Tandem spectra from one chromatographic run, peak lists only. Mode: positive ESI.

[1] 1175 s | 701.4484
m/z	intensità
299.198	16
301.213	14
303.233	24
317.207	27
319.226	22
321.241	22
331.189	26
331.224	19
335.227	100
336.226	21
337.240	26
339.252	74
347.221	39
349.241	22
363.214	29
367.249	11
667.457	11
701.448	36

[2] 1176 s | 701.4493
m/z	intensità
299.198	17
303.231	26
304.234	12
317.205	30
319.223	39
321.242	43
331.205	24
335.222	100
336.230	12
337.235	30
339.250	50
347.225	27
349.234	29
363.215	29
367.251	14
667.458	21
685.472	16
701.456	50

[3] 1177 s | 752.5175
m/z	intensità
303.233	10
319.230	5
321.241	18
339.252	67
340.255	21
347.219	80
348.225	19
365.227	5
379.246	47
380.252	10
397.262	19
398.258	7
717.490	47
718.489	25
719.492	9
735.501	100
736.501	51
737.511	16

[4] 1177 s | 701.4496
m/z	intensità
301.214	28
303.233	22
317.209	38
319.226	36
321.241	25
331.200	43
335.221	100
336.228	14
337.238	19
338.243	11
339.249	56
347.227	20
349.237	47
363.217	20
367.247	28
667.451	26
685.470	21
701.460	60

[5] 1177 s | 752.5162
m/z	intensità
303.234	4
315.201	4
321.240	7
329.215	3
339.251	52
340.255	12
347.220	61
348.225	12
379.246	31
380.244	9
397.258	11
398.265	4
717.484	41
718.487	24
719.496	5
735.499	100
736.505	37
737.506	10

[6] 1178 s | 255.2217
m/z	intensità
67.056	16
69.069	87
71.083	27
73.063	16
79.053	28
81.070	60
83.048	15
83.085	100
93.070	38
95.085	43
97.064	23
97.101	54
107.085	55
109.101	18
111.080	19
111.117	14
121.100	41
135.117	33

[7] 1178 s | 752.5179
m/z	intensità
303.232	6
315.198	6
321.243	12
339.253	54
340.257	10
347.221	81
348.224	18
349.231	5
365.236	5
379.247	33
380.253	7
397.257	13
398.261	5
717.492	47
718.495	23
735.501	100
736.510	55
737.501	10

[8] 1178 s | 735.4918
m/z	intensità
303.231	14
315.194	11
319.220	5
321.239	17
331.227	6
339.253	50
340.256	11
347.221	100
348.224	29
349.235	18
365.230	5
367.245	9
379.249	32
380.249	8
397.259	10
717.490	29
718.494	15
735.497	17

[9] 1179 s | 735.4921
m/z	intensità
303.231	11
315.196	10
321.243	19
329.210	5
339.252	54
340.255	11
347.221	100
348.225	24
349.236	12
361.233	5
365.233	6
367.249	7
379.248	33
380.252	9
397.261	8
717.490	30
718.491	17
735.495	21

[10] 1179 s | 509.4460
m/z	intensità
69.069	7
81.069	11
95.086	11
97.101	11
111.081	12
121.102	11
123.118	9
135.116	12
139.108	10
149.130	11
153.129	12
163.149	9
185.150	7
219.211	29
237.220	100
238.225	21
255.231	14
473.429	11

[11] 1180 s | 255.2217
m/z	intensità
67.054	26
69.069	100
71.085	26
79.054	23
81.070	46
83.049	14
83.085	80
85.101	15
93.070	38
95.085	51
97.064	35
97.101	62
107.085	31
109.101	17
111.078	17
121.102	30
135.116	26
149.131	19

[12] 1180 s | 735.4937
m/z	intensità
303.229	12
315.196	8
321.242	15
329.210	4
331.230	4
339.252	52
340.258	9
347.221	100
348.223	23
349.238	11
365.234	4
367.251	5
379.247	29
380.251	8
397.257	8
717.492	28
718.494	15
735.494	19

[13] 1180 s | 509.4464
m/z	intensità
81.070	9
83.086	13
85.100	10
95.086	10
97.102	13
109.101	10
121.100	9
123.116	14
125.095	12
135.116	15
137.131	10
149.131	10
153.125	11
219.210	45
237.220	100
238.225	13
255.230	16
473.426	10

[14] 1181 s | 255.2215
m/z	intensità
67.054	24
69.069	100
71.085	34
79.054	24
81.070	44
83.085	96
93.070	46
95.085	49
97.064	37
97.100	66
107.086	44
109.102	20
111.079	20
121.100	29
125.098	14
135.116	21
149.135	16
163.145	17

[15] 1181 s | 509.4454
m/z	intensità
81.070	12
83.084	13
85.100	9
95.085	8
97.101	10
121.101	10
123.116	12
135.115	11
137.132	9
149.131	12
153.128	10
167.142	8
219.211	37
220.213	14
237.221	100
238.224	17
255.230	15
473.430	11

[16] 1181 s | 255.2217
m/z	intensità
67.054	20
69.069	100
71.085	29
79.053	21
81.069	36
83.047	11
83.085	73
93.069	51
95.085	35
97.064	26
97.100	45
107.084	26
109.101	16
111.079	19
121.101	23
135.119	22
139.115	9
149.129	17

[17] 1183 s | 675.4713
m/z	intensità
109.100	7
215.167	7
255.206	11
285.236	7
301.224	24
302.232	8
303.229	34
319.235	47
320.224	21
321.238	27
322.245	17
339.249	100
340.256	16
639.498	8
641.432	7
657.475	45
658.474	22
675.466	14

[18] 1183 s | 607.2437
m/z	intensità
223.117	21
241.188	21
263.169	25
303.228	35
547.225	100
548.269	36
549.213	19
576.955	20
579.256	42

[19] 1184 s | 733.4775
m/z	intensità
303.230	17
315.181	7
319.227	6
321.242	17
339.252	100
340.256	24
345.204	8
347.222	43
348.228	7
349.241	11
363.214	12
365.235	6
367.247	5
377.232	11
379.251	12
380.245	7
395.238	9
717.485	15

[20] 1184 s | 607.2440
m/z	intensità
281.139	4
320.229	4
547.228	18
548.227	7
579.276	4
607.249	100

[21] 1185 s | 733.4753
m/z	intensità
303.233	13
319.229	6
321.243	21
322.251	5
333.253	7
339.252	100
340.252	32
345.202	8
347.223	37
348.219	7
349.221	8
363.219	20
365.236	6
377.232	15
379.250	13
395.249	9
397.253	8
717.497	18

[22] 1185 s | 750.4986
m/z	intensità
303.232	13
319.230	26
321.242	21
339.253	100
340.251	20
347.221	64
348.223	19
349.231	13
363.212	14
365.228	15
377.231	21
379.247	28
397.258	33
715.482	18
717.477	54
718.477	14
735.498	54
736.498	18

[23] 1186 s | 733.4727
m/z	intensità
303.231	14
319.227	9
321.242	19
331.210	6
333.241	8
339.251	100
340.250	23
341.262	6
345.204	14
347.218	27
348.221	6
349.238	7
363.215	20
364.217	8
377.230	21
379.245	12
395.238	11
717.506	10

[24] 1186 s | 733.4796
m/z	intensità
303.233	10
317.212	6
319.231	9
321.247	14
333.237	6
333.282	6
339.252	100
340.254	26
345.203	9
347.220	26
348.224	5
363.219	10
364.224	6
377.225	17
379.257	13
395.245	10
715.470	8
717.485	9

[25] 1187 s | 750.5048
m/z	intensità
183.141	20
319.227	30
339.253	100
340.251	23
345.206	21
347.221	47
363.209	20
377.231	46
379.240	29
395.247	22
397.255	26
715.469	30
715.560	19
717.488	50
717.566	23
718.498	19
733.495	22
735.501	30

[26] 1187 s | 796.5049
m/z	intensità
123.115	7
299.192	11
331.219	20
345.203	18
347.206	11
349.238	33
350.243	11
363.214	34
364.225	6
367.251	16
377.239	9
395.241	42
396.249	12
397.255	8
413.257	8
761.479	100
762.496	39
763.489	14

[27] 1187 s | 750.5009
m/z	intensità
303.231	19
319.219	23
321.240	16
339.252	100
340.249	18
345.209	20
347.223	50
363.204	16
365.234	18
377.227	62
379.245	23
395.236	19
397.261	26
715.468	49
717.488	45
733.476	21
734.468	18
735.504	31

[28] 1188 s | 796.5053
m/z	intensità
299.185	7
313.214	10
317.211	8
331.226	13
332.233	6
345.206	10
349.238	47
350.241	13
363.220	22
367.249	13
377.232	14
395.239	48
396.247	13
743.469	10
761.480	100
762.486	54
762.568	26
763.487	10

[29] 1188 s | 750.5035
m/z	intensità
317.210	15
319.224	16
321.248	18
339.251	100
340.253	19
345.206	19
347.223	48
348.228	20
363.215	24
377.234	45
379.246	34
397.252	17
714.450	24
715.479	39
716.473	19
717.484	24
733.474	23
735.521	23

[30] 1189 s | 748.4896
m/z	intensità
317.208	44
339.250	39
345.209	13
347.223	100
348.220	31
363.216	14
365.230	16
377.231	22
379.244	68
380.248	11
397.256	37
398.263	15
713.456	71
714.462	33
715.476	21
731.472	23
732.463	12
733.489	12

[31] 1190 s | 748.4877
m/z	intensità
317.213	36
318.212	11
319.228	14
339.252	15
347.220	100
348.229	27
363.208	10
365.228	15
377.221	11
379.249	72
380.250	14
397.255	35
713.457	69
714.461	30
715.480	18
731.474	13
732.473	12
748.499	14

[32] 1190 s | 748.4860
m/z	intensità
317.211	38
318.207	9
329.208	9
339.251	7
347.219	100
348.224	21
365.233	15
377.226	7
379.249	53
380.248	14
397.257	29
398.257	7
699.437	7
713.458	65
714.467	34
715.470	11
731.464	20
732.483	11

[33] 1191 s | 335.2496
m/z	intensità
81.069	82
93.070	55
95.086	100
105.068	39
107.084	96
109.101	58
119.085	33
121.105	35
123.115	50
131.087	29
133.099	39
135.114	49
145.100	29
147.114	42
159.117	35
161.131	49
201.165	41
257.223	25

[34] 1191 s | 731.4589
m/z	intensità
301.215	7
315.195	19
317.212	20
319.224	14
321.254	8
329.206	9
339.254	7
347.220	100
348.226	22
363.220	10
365.224	10
377.239	8
379.248	34
380.241	8
397.262	11
713.462	22
714.469	15
715.483	7

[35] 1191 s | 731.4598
m/z	intensità
299.196	9
315.195	17
317.210	38
318.214	8
319.225	11
321.238	9
329.211	10
339.260	7
347.222	100
348.225	32
363.217	12
365.230	15
379.246	47
380.246	9
397.264	14
713.468	35
714.478	16
715.458	9

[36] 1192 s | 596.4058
m/z	intensità
107.085	6
135.117	25
153.127	58
154.134	6
253.191	6
299.200	10
317.207	14
331.221	20
349.237	38
350.241	5
367.257	13
501.355	100
502.357	29
503.362	10
519.360	25
520.367	8
561.377	52
562.385	18

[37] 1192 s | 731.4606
m/z	intensità
287.203	5
299.197	8
315.198	9
316.193	6
317.212	30
318.211	9
319.231	7
321.239	7
329.212	9
347.221	100
348.223	22
365.233	13
379.244	41
380.250	10
397.254	11
713.453	35
714.459	13
715.476	5

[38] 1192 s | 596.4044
m/z	intensità
93.071	6
107.084	6
135.117	19
153.126	67
154.131	7
317.211	11
331.226	15
332.225	9
349.236	40
350.240	8
367.247	13
501.353	100
502.356	33
503.366	7
519.368	25
520.371	13
561.377	38
562.379	17

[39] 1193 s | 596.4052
m/z	intensità
93.070	7
107.086	5
135.116	19
153.126	48
154.130	9
299.204	6
317.209	9
331.224	15
349.236	30
350.242	8
367.245	9
501.356	100
502.359	28
503.365	5
519.366	23
520.374	11
561.375	35
562.379	12

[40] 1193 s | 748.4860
m/z	intensità
315.197	8
317.209	42
318.215	7
335.220	12
347.222	100
348.225	20
365.231	14
379.247	46
380.253	17
397.256	27
398.258	7
699.442	6
713.462	57
714.462	38
715.461	12
731.474	16
732.488	8
748.488	12

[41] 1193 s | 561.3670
m/z	intensità
93.070	14
107.085	27
135.116	100
147.113	10
153.130	18
175.151	11
211.151	12
229.159	14
253.192	15
271.205	16
281.188	12
299.197	37
300.225	9
317.213	22
331.224	13
349.234	36
350.234	13
561.372	56

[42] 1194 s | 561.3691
m/z	intensità
93.070	23
107.084	25
135.116	100
136.118	16
147.116	11
153.125	30
175.145	18
211.144	14
229.160	15
253.195	24
271.202	21
299.196	38
303.230	11
317.208	32
331.229	28
349.236	51
350.246	13
561.374	63

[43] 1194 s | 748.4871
m/z	intensità
315.195	10
317.209	39
318.213	7
335.220	9
347.218	100
348.225	18
361.222	7
365.234	10
379.246	56
380.251	14
397.259	27
398.255	8
699.436	6
713.454	81
714.460	41
715.462	10
731.469	21
732.460	10

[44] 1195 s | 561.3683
m/z	intensità
93.068	28
107.085	24
121.099	9
135.116	100
136.120	10
147.119	13
153.127	27
175.147	22
229.158	17
253.194	16
271.204	19
289.214	16
299.201	32
317.210	27
331.225	23
349.239	54
350.254	10
561.376	52

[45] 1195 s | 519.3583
m/z	intensità
69.067	6
71.048	13
107.084	13
135.118	31
153.126	100
154.129	9
197.134	8
211.145	14
253.195	15
271.201	10
289.209	9
299.199	20
317.204	7
331.219	14
332.219	8
349.239	17
349.313	9
350.242	8

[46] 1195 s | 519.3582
m/z	intensità
69.075	8
93.071	12
95.087	10
107.085	12
135.117	27
153.128	100
154.130	15
161.134	9
175.145	7
253.190	11
271.205	16
273.186	8
299.204	13
317.222	11
318.196	9
331.232	10
349.237	18
350.247	8

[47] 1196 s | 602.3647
m/z	intensità
281.233	5
389.215	13
541.366	20
541.483	7
542.355	14
543.348	4
602.368	100

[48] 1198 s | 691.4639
m/z	intensità
123.117	5
133.101	6
233.147	5
239.163	5
301.226	5
303.225	19
318.211	8
319.234	12
321.243	22
322.233	8
335.219	9
339.250	100
340.253	15
353.231	68
354.235	15
354.356	5
585.540	5
655.434	6

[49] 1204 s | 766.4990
m/z	intensità
283.232	7
319.256	6
331.229	10
333.227	7
347.219	55
348.221	12
349.236	19
350.232	10
363.115	5
365.223	26
365.339	8
366.227	7
367.250	13
368.253	7
411.251	8
731.463	100
732.481	48
733.479	16

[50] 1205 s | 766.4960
m/z	intensità
315.198	4
316.183	4
317.199	4
329.213	4
331.222	6
347.223	47
348.225	17
349.229	18
350.250	6
361.191	5
365.228	11
366.231	8
367.245	19
411.237	6
731.472	100
732.472	58
732.644	6
733.478	12

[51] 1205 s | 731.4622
m/z	intensità
253.233	4
271.204	4
299.196	10
315.199	17
317.206	10
329.216	4
331.223	9
339.253	10
345.207	5
347.220	100
348.225	24
349.240	19
350.244	5
363.216	12
363.269	10
365.236	8
381.232	8
731.473	49

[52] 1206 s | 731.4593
m/z	intensità
253.196	5
287.200	5
299.202	6
303.230	4
315.193	23
317.210	5
329.218	5
331.225	9
333.202	5
339.247	7
347.220	100
348.223	31
349.236	15
350.240	4
363.216	8
365.229	9
381.223	5
731.466	63

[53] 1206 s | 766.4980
m/z	intensità
315.189	6
317.207	5
319.217	4
329.205	7
331.222	5
347.222	43
348.229	8
349.232	15
350.232	5
365.233	11
365.300	3
367.248	7
412.223	3
713.443	5
731.469	100
732.469	47
733.481	11
733.596	4

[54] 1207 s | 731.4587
m/z	intensità
271.206	4
287.200	4
297.178	4
299.197	6
315.199	16
316.193	6
317.212	6
331.227	9
333.204	3
339.251	5
347.222	100
348.228	18
349.234	14
350.239	4
363.210	6
365.234	9
367.249	4
731.466	57

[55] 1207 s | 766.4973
m/z	intensità
222.153	3
315.200	5
317.211	4
331.221	4
331.255	5
347.222	52
348.220	9
349.233	21
349.294	4
350.245	5
365.225	12
367.245	9
368.247	3
731.470	100
732.471	50
733.479	9

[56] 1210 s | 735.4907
m/z	intensità
303.224	13
319.231	10
321.246	17
322.237	8
339.252	100
340.254	28
347.220	25
348.219	9
349.227	7
363.217	6
363.249	5
365.232	10
366.243	5
379.246	7
397.257	14
398.255	5
701.454	6
733.482	5

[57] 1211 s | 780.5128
m/z	intensità
331.215	7
335.210	6
347.219	100
348.224	17
349.235	17
365.245	5
367.248	17
367.330	5
368.248	8
379.247	38
380.247	11
397.255	17
397.350	5
731.468	5
745.479	40
745.619	7
746.487	15
780.519	20

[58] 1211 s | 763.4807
m/z	intensità
317.214	18
331.217	7
335.217	9
347.220	100
348.226	34
349.230	19
350.244	8
363.207	9
367.244	20
368.253	9
379.250	12
380.246	7
381.237	14
395.232	11
731.466	46
745.472	10
746.456	8
746.498	10

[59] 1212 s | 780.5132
m/z	intensità
299.199	5
317.204	7
329.207	6
347.220	100
348.226	22
349.239	11
365.235	8
367.242	16
368.253	7
379.245	58
380.250	14
397.259	14
745.482	35
745.589	12
746.502	25
747.492	6
764.481	5
780.517	18

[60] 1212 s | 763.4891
m/z	intensità
299.215	5
315.191	8
317.206	7
329.213	4
335.226	4
336.223	5
347.222	100
348.217	16
349.234	13
363.207	8
365.232	5
367.245	15
368.246	5
379.244	20
381.232	10
731.464	17
745.481	12
746.481	7

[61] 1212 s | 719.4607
m/z	intensità
147.120	6
183.137	4
301.207	7
303.237	7
305.266	5
317.206	7
319.226	100
320.231	35
321.239	8
331.181	4
339.243	7
345.206	6
347.219	11
363.214	42
364.223	8
365.226	4
381.229	17
686.477	5

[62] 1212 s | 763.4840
m/z	intensità
299.202	5
315.195	7
317.210	12
331.229	5
335.219	11
347.221	100
348.225	19
349.232	13
363.213	6
367.242	13
379.245	22
380.266	7
381.231	7
397.267	5
731.460	9
745.492	18
746.475	8
747.495	5

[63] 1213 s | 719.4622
m/z	intensità
137.147	4
147.115	4
165.128	5
181.087	4
183.134	4
283.203	5
301.218	8
303.246	4
319.226	100
320.226	25
321.236	9
335.217	3
339.248	7
347.213	5
363.215	33
364.221	11
381.224	24
382.222	8

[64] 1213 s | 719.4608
m/z	intensità
165.130	5
181.086	4
301.214	10
317.200	4
319.226	100
320.231	28
320.302	4
321.246	9
331.194	4
339.253	6
345.204	5
347.218	7
363.214	47
364.218	9
365.230	5
367.253	4
379.251	4
381.227	28

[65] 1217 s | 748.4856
m/z	intensità
315.184	8
317.216	11
318.208	6
319.223	15
331.192	17
347.219	100
348.223	28
349.234	22
350.245	9
363.220	17
364.218	14
365.233	37
366.225	9
367.246	34
368.252	7
377.229	6
379.259	6
395.242	14

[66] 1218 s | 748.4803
m/z	intensità
181.097	6
301.210	9
317.211	13
319.228	8
329.213	9
331.197	13
345.203	7
347.221	100
348.227	18
349.235	38
350.245	9
363.218	42
364.216	16
365.230	32
366.225	16
367.253	46
368.243	6
395.243	22

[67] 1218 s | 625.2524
m/z	intensità
317.235	41
339.254	75
493.323	50
538.248	42
539.267	53
565.257	100
566.307	45
589.451	42

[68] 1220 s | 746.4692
m/z	intensità
303.201	8
313.214	9
317.210	15
331.187	22
332.194	12
345.215	15
347.223	44
348.221	13
349.236	36
363.214	100
363.332	7
364.218	17
365.234	20
367.245	30
377.225	16
395.248	13
711.453	8
729.444	13

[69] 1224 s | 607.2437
m/z	intensità
109.100	5
123.109	5
131.095	6
249.143	5
285.212	8
303.236	11
321.242	19
339.252	19
339.315	6
565.780	4
591.449	12
607.248	100

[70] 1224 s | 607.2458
m/z	intensità
95.089	6
135.114	5
159.115	5
197.111	5
217.196	6
235.186	5
243.217	6
271.231	5
285.223	6
303.233	25
304.228	9
319.230	6
321.238	35
339.254	29
339.311	9
547.224	9
591.462	20
607.252	100

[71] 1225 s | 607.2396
m/z	intensità
155.108	21
159.133	16
166.129	17
207.203	19
231.122	17
253.218	17
257.223	17
273.215	18
285.217	27
303.228	87
304.236	27
317.216	19
319.212	34
321.236	100
339.252	95
340.256	30
591.452	97
592.449	28

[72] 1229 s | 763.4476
m/z	intensità
175.144	11
199.133	19
271.208	13
299.197	44
313.210	13
317.205	34
318.208	16
331.225	43
345.213	19
346.207	14
347.219	15
349.238	100
350.242	13
363.209	15
367.243	20
395.248	13
396.234	13
397.222	21

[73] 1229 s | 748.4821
m/z	intensità
299.191	11
315.197	8
317.214	29
318.209	7
335.213	10
347.220	63
348.222	13
349.230	9
363.214	10
365.236	16
379.247	28
397.254	13
713.462	100
714.472	33
714.588	7
715.445	10
715.546	8
733.502	16

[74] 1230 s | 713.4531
m/z	intensità
101.068	5
147.121	6
211.143	5
270.195	5
281.186	8
299.199	9
315.195	17
315.260	6
316.200	6
317.210	11
329.208	8
347.221	100
348.227	15
349.270	6
365.228	7
379.258	10
451.264	6
713.449	25

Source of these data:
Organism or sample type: Eremophila abietina
MS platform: micrOTOF-Q II
Material: leaf extract
Phylogenetic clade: h11
Setting: eremean
Title: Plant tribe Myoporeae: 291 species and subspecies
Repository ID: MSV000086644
